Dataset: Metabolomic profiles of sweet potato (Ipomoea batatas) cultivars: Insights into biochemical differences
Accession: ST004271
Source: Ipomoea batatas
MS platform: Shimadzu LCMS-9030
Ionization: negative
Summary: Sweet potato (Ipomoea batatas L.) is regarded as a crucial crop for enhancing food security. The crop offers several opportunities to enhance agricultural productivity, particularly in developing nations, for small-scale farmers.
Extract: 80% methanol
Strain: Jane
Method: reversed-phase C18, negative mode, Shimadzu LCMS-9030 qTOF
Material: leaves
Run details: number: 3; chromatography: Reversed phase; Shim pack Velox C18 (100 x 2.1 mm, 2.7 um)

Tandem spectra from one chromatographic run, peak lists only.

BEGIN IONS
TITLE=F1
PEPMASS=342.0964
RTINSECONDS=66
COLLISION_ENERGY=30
134.0328 100
END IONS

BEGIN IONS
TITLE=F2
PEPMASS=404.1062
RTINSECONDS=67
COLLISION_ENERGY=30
135.0458 86
161.0235 100
370.4867 33
END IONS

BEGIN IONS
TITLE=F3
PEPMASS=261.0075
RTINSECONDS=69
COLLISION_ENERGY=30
119.0500 100
END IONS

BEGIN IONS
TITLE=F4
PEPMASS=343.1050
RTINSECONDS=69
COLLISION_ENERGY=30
163.0410 98
181.0505 100
END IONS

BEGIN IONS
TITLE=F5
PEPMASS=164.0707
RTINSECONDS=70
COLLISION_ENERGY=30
119.5294 100
END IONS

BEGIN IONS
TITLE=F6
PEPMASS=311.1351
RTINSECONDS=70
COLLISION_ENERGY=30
111.0084 100
END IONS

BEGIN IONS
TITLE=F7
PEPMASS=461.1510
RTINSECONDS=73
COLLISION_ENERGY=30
253.0908 100
END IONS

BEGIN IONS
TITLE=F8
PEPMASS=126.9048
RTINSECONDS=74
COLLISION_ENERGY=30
126.9056 100
END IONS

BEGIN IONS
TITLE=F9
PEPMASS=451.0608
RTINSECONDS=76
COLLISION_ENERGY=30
191.0564 100
END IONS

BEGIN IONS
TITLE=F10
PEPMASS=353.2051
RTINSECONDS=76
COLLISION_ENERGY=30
134.0380 7
135.0447 80
179.0350 32
191.0560 100
191.1330 3
END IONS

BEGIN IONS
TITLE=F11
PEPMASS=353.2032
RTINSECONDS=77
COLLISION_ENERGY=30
134.0371 11
135.0448 77
161.0238 3
173.0453 3
179.0345 31
191.0555 100
191.1321 3
END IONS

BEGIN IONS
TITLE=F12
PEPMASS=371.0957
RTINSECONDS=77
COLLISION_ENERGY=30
173.0434 100
END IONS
